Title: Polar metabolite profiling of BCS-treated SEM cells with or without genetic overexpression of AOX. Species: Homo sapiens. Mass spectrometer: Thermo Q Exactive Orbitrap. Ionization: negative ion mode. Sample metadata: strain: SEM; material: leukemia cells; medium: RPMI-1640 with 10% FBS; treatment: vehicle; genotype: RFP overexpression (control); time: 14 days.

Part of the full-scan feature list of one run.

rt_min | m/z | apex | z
8.28 | 260.992 | 1.6e5 | -
8.28 | 426.937 | 1.4e5 | -
8.28 | 273.073 | 1.3e5 | -
8.28 | 383.064 | 1.3e5 | -
8.28 | 361.058 | 1.3e5 | -
8.28 | 229.959 | 1.2e5 | -
8.28 | 277.056 | 1.2e5 | -
8.28 | 122.991 | 1.2e5 | -
8.28 | 274.056 | 9.6e4 | -
8.28 | 137.024 | 9.3e4 | -
8.28 | 305.052 | 8.9e4 | -
8.28 | 351.073 | 8.8e4 | -
8.28 | 273.025 | 7.6e4 | -
8.28 | 350.976 | 7.1e4 | -
8.30 | 343.052 | 1.0e5 | -
8.31 | 249.025 | 1.2e6 | 1
8.31 | 309.046 | 1.0e6 | -
8.31 | 289.037 | 8.1e5 | -
8.31 | 145.062 | 7.6e5 | -
8.31 | 144.002 | 5.7e5 | -
8.31 | 118.051 | 4.7e5 | -
8.31 | 124.988 | 4.4e5 | -
8.31 | 351.038 | 3.7e5 | -
8.31 | 323.043 | 3.6e5 | -
8.31 | 362.054 | 3.4e5 | -
8.31 | 179.056 | 3.3e5 | -
8.31 | 382.063 | 2.8e5 | -
8.31 | 226.985 | 2.3e5 | -
8.31 | 246.057 | 2.3e5 | -
8.31 | 245.007 | 2.0e5 | -
8.31 | 288.041 | 1.7e5 | -
8.31 | 152.996 | 1.7e5 | -
8.31 | 132.868 | 1.4e5 | -
8.31 | 192.040 | 1.4e5 | -
8.31 | 185.082 | 1.2e5 | -
8.31 | 133.014 | 1.2e5 | -
8.31 | 135.945 | 1.0e5 | -
8.31 | 333.027 | 9.4e4 | -
8.31 | 291.083 | 9.4e4 | -
8.31 | 513.024 | 9.1e4 | -
